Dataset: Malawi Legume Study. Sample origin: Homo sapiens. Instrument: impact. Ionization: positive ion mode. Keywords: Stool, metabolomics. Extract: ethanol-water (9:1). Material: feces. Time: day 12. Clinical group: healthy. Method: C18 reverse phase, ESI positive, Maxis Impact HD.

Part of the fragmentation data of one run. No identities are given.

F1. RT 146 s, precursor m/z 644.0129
strong (>30%): 644.0114
medium (5-30%): 399.9681 362.2528 365.1442 415.9899 527.4742 542.9653 487.9692 449.1500 570.9985 636.2139 214.1241 382.9157 267.0863 359.9141 503.3811 315.9843 445.2243

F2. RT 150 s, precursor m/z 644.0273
strong (>30%): 443.4703 561.6630 567.4059 622.0344 76.9906 551.8389 398.8138 545.3449 388.9941 436.8367 129.0701 173.0930 457.4364 474.5386 118.9688 249.0408 338.9846 434.9336

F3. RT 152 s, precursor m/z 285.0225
strong (>30%): 156.0109
medium (5-30%): 157.0172 176.1347 92.0473 108.0420 231.9426 247.2323 223.2065 221.9904 119.9950 167.1499 243.0223 269.1656 115.1129 140.9983 206.0789 234.0232 95.0842

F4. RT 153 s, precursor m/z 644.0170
strong (>30%): 644.0095
medium (5-30%): 465.2161 578.0073 586.1245 264.9995 389.8980 460.5480 270.9402 463.9032 564.9692 556.8190 625.0522 370.2776 496.0683 502.1133 577.4684 338.8266 534.2284

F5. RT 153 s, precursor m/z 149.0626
strong (>30%): 149.0602
medium (5-30%): 99.0028 146.0140 104.8970 105.0293 122.0155 138.1606 104.0070 140.9469 140.0290 102.9630 137.9168

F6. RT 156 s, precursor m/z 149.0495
strong (>30%): 105.0320 102.0520 97.0075 132.0018

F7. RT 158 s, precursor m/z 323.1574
strong (>30%): 182.0821 164.0711
medium (5-30%): 136.0795 124.0749 144.1088 265.0236 99.9899 275.0059 245.1010 202.0141 190.0194 117.0542 193.0883 195.1309 287.2054 136.9308 202.9580 293.0228

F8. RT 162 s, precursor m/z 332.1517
strong (>30%): 149.0595
medium (5-30%): 150.0618 219.0249 243.0905 228.9259 219.0854 248.8896 248.9406 173.1268 304.0683 123.0801 169.1296 295.1032 105.0353 282.8930 285.0086 297.1237 153.9896

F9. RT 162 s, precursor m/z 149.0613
strong (>30%): 149.0612
medium (5-30%): 105.0331 116.0039 98.9865 105.9624 132.1009 130.0054
weak (<5%): 106.0382 120.0222 144.9602 146.0297 131.9559

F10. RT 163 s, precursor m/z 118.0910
strong (>30%): 118.0876
medium (5-30%): 118.1230 117.9596

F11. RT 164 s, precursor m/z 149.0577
strong (>30%): 149.0604 105.0329
medium (5-30%): 109.0644 131.0013 135.0365 106.0402 126.9971 109.0240
weak (<5%): 97.0089

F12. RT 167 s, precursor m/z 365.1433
strong (>30%): 201.1302 234.0360 207.1136 144.1236 303.1367 291.0844 232.9331 236.9374 327.0866 102.0582 173.0921 331.6886 186.9561 212.9529 342.0885 85.0277 312.9033 189.0837

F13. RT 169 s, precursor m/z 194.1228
strong (>30%): 135.0476 166.0235 184.0219 190.9660 191.9163 89.0589 170.0699 135.0133 97.9923 136.0479 161.0689 172.9565 82.9203 172.9924 152.9500 170.0325

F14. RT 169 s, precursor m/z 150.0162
strong (>30%): 150.0129 132.0051 128.0207 88.0156
medium (5-30%): 147.0021 146.0328 131.9782 127.0058 136.9988 99.0027 105.9321 131.9330 106.0371 126.0151 128.9863 104.0074

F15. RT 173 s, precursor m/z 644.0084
strong (>30%): 644.0061
medium (5-30%): 337.1119 526.6714 270.0822 432.1274 511.0346 550.5981 492.3896 182.0333 479.2237 538.9033 623.0165 500.0873 579.9438 360.9924 458.8834 535.8813 566.6157

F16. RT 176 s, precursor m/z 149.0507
strong (>30%): 105.0338
medium (5-30%): 135.0314 125.0396 128.0209 132.0007 126.0150 88.0416

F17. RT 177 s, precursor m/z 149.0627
strong (>30%): 149.0589 105.0312
medium (5-30%): 123.0554 95.0528
weak (<5%): 85.0633 90.9006

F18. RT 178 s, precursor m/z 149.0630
strong (>30%): 149.0604 105.0345
medium (5-30%): 134.0452 104.0084

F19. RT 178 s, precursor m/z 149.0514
strong (>30%): 105.0334 132.0017
medium (5-30%): 122.0247 118.0255 132.1016 131.0889

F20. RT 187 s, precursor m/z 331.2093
strong (>30%): 331.2097 149.0600
medium (5-30%): 329.1877 150.0627
weak (<5%): 242.9348 252.9548 133.9840 269.0085 145.0509 305.8598 207.0170 258.8828 96.0920 234.0238 113.0611 132.9242 279.0137 289.1140

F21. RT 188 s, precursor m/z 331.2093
strong (>30%): 331.2097 149.0600
medium (5-30%): 329.1895 150.0627
weak (<5%): 105.0305 136.9320 101.1060 124.0736 261.0146 207.1221 129.1018 293.2126 170.9968 175.0385 189.0175 208.9233 210.9213 212.9166

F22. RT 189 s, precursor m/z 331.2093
strong (>30%): 331.2087 149.0592
medium (5-30%): 329.1959 150.0585
weak (<5%): 105.0344 305.1453 239.2343 148.9153 202.0554 135.1135 165.0568 124.9916 253.0154 258.8593 218.9862 185.0813 213.1286 155.1084

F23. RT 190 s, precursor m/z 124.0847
strong (>30%): 124.0874
medium (5-30%): 83.0597 113.9626
weak (<5%): 97.0288

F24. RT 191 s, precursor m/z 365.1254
strong (>30%): 314.0582 291.1527 203.0655 313.8956 176.0107 247.2434 349.0627 322.1509 118.9806 279.7368 330.4035 331.0679 340.2234 204.9691 287.1871 136.0659 247.0918 281.9476

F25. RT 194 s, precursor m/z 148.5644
strong (>30%): 105.0347 145.0188 122.0155 146.0305 97.9899 130.9803 88.9499 134.0336 117.0117
medium (5-30%): 126.9741 101.0587

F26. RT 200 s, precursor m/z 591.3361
strong (>30%): 343.1662 344.1711
medium (5-30%): 211.1251 343.0872 282.1017 373.8915 349.9763 131.1399 210.0962 427.1647 449.9783 583.3054 335.2042 340.1209 350.9097 402.0769 89.1073 333.1846

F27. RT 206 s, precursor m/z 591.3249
strong (>30%): 343.1649
medium (5-30%): 591.3181 344.1698 211.1177 210.1124
weak (<5%): 256.9435 589.3352 296.1698 589.2958 182.0796 325.0150 202.1506 384.0730 450.9290 258.1528 384.9285 212.0884 214.9180

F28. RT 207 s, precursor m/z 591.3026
strong (>30%): 343.1649
medium (5-30%): 344.1693 466.2385 211.1266 490.0196 477.5551 267.1631 266.9103 507.1897 180.1084 83.9891 175.0427 298.8747 498.1598 549.8765 589.2885 190.0911 217.0343

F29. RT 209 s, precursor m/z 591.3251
strong (>30%): 343.1665 591.3192
medium (5-30%): 344.1639 283.1430 345.1771 467.2366 180.1035 589.2917 466.2482
weak (<5%): 334.1908 445.1072 333.1823 349.0933 423.5021 356.8762 343.1108 507.1589 211.1180

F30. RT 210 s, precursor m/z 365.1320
strong (>30%): 238.1082 365.1351
medium (5-30%): 164.0711 239.1154 150.0526 178.0840 347.9018 238.0431 270.0197 363.1805 135.0780 355.0190 210.0783 311.1287 314.2100 81.0442 272.9334 305.1324

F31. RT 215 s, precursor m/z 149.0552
strong (>30%): 99.9744 122.0177

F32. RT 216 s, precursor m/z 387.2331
strong (>30%): 153.1348 262.9150 361.3794 110.0606 133.1043 179.0693 342.1576 245.0521 263.0294 364.9076 94.0745 162.0369 285.9507 302.8585 97.1020 87.0449 253.1571 310.9681

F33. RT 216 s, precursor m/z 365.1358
strong (>30%): 365.1352
medium (5-30%): 175.1849 263.1393 328.2027 335.1207 115.0710 174.0136 282.9395 125.0814 321.0186 229.1189 237.9147 323.1439 131.0360 263.0824 285.8741 154.0985
weak (<5%): 310.9113

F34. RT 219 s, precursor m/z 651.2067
strong (>30%): 337.1050 338.1080
medium (5-30%): 521.0671 183.1049 166.0952 230.0602 255.1098 470.8123 649.2676 535.8679 338.0161 475.0270 489.0679 500.9333 533.0471 543.7595 609.1039 313.9461

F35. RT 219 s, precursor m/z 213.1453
strong (>30%): 213.1455
medium (5-30%): 144.0009 125.9876 110.1079 145.0735 190.9977 195.1241 133.0246 162.0011 84.9612 97.9927 171.0188 99.0833 105.0338 131.0039 170.9938 193.0712 136.9342

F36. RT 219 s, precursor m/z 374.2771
strong (>30%): 355.2644
medium (5-30%): 374.2803 337.2486 119.0876 121.1042 185.1335 194.1335 221.1668 196.1469 355.2279 159.1147 313.1961 167.0922 157.0974 201.1770 209.1236 252.0482 147.1185

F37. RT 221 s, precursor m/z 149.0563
strong (>30%): 105.0340 132.1122 130.9747 109.0016 126.9964 106.0267

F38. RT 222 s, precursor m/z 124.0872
strong (>30%): 124.0875
weak (<5%): 83.0491 107.0494

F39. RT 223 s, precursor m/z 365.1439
strong (>30%): 257.1315 229.1377 299.1413 363.2007 270.0133 242.1025 230.1095
medium (5-30%): 148.0591 257.9315 345.1661 84.0783 321.1327 324.1375 260.1150 160.9657 194.0131 187.0797 287.1429

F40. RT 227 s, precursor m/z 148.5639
strong (>30%): 105.0380 130.0874 105.0075

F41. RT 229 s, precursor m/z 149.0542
strong (>30%): 121.0160 105.0319 122.0827 74.9286 104.9887 108.0676 125.9900

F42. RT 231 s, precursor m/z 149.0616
strong (>30%): 149.0598
medium (5-30%): 105.0333 95.0490 124.0360 132.0043

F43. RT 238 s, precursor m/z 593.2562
strong (>30%): 343.1667 591.3206 344.1707
medium (5-30%): 529.2125 467.2364 413.2365 493.1947 225.1443
weak (<5%): 395.2437 432.2497 590.3112 591.2317 511.2075 348.2024 245.1503 162.0910 436.8570 516.3942

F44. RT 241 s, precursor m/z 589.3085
strong (>30%): 343.1665
medium (5-30%): 589.3069 344.1735 529.2132 413.2378 464.2184 333.1826 465.2281 431.2498 343.1303 347.1958 511.2108 225.1352 467.2353 542.1992 406.0415 509.1935
weak (<5%): 327.1570

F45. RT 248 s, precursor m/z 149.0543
strong (>30%): 105.0356 115.0240 133.0923 89.9284 97.0186 91.0372 125.0105 126.9938 99.0024
medium (5-30%): 88.0397 107.0606

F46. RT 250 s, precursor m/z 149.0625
strong (>30%): 149.0608
medium (5-30%): 109.0781 105.0338 122.0190 88.9525

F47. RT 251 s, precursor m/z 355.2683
strong (>30%): 355.2644
medium (5-30%): 161.1319 121.1017 131.0847 149.1298 81.0713 237.1998 145.1009 325.1320 175.1113 256.1164 81.0492 344.1240 101.0640 135.1131 261.0644 250.0845 162.1317

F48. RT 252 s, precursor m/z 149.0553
strong (>30%): 105.0349
medium (5-30%): 126.9741 124.0166

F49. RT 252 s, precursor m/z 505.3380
strong (>30%): 505.3356
medium (5-30%): 124.0836 80.0587 146.0914 407.2822 87.0450 163.0272 463.4819 312.1509 112.0406 218.0921
weak (<5%): 268.0280 400.1263 416.8904 488.8571 219.0157 322.1210 348.0821

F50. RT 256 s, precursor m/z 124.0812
strong (>30%): 83.0626

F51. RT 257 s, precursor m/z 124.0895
strong (>30%): 124.0870
weak (<5%): 84.9585 102.9711 95.0862 107.0641 82.0153

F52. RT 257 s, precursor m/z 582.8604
strong (>30%): 89.0605 133.0865 80.0547 177.1099
medium (5-30%): 102.0674 124.0811 188.1059 168.1057 221.1385 251.0748 146.0941 199.1278 314.6747 215.9088 155.0978 503.3023 542.1956 257.1635

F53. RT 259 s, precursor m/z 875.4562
strong (>30%): 875.4554
medium (5-30%): 334.1574 234.1241 336.9559 766.2826 338.9145 411.8960 373.8947 615.3038 120.0802 261.1443 125.0851 273.3370 429.2190 433.7255 599.6949 633.3235 134.0890

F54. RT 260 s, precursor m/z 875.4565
strong (>30%): 875.4561
medium (5-30%): 243.1494 254.1754 858.4260 570.2889 210.0926 244.1485 739.9989 509.2635 609.2437 641.1434 702.4120 497.2578 508.2137 540.1899 689.3680 871.4137 325.1018

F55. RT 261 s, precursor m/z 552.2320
strong (>30%): 529.2160 133.0890
medium (5-30%): 511.2045 530.2145 146.0945 493.1909 413.2422 80.0562 531.2197 221.1407 174.0739 102.0687 89.0580 177.1145 276.1508 414.2390 188.1060 552.2308

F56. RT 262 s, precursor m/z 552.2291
strong (>30%): 529.2133 413.2363 431.2481 511.2022 493.1958
medium (5-30%): 395.2295 530.2169 414.2381 531.2306 512.2055 124.0793 146.0950 361.0689 233.0867 136.9199 432.2625 552.2321 494.2176

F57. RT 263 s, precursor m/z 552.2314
strong (>30%): 529.2162 413.2375
medium (5-30%): 530.2189 395.2292 431.2532 511.2076 493.1960 414.2408 512.2082 531.2117 133.0874 529.1465 432.2509 495.1983 135.1222 269.1104 163.1474
weak (<5%): 415.0557

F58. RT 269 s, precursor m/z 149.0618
strong (>30%): 149.0605
medium (5-30%): 130.0872 99.0010 105.0266 130.0464 91.0534

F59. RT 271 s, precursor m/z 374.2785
strong (>30%): 355.2642 356.2666
medium (5-30%): 374.2775 245.1534 239.1804 145.1026 199.1483 337.2526 254.2054 227.1801 213.1617
weak (<5%): 159.1170 227.1426 147.1181 357.2708 185.1332 255.2099 211.1488

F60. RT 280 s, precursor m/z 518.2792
strong (>30%): 467.2697 495.2594 431.2466 449.2534 496.2715 413.2347 395.2294
medium (5-30%): 414.2420 396.2368 468.2716 106.0431 401.3477 469.2772 432.2502 496.2286 125.0324 279.7054 485.2767
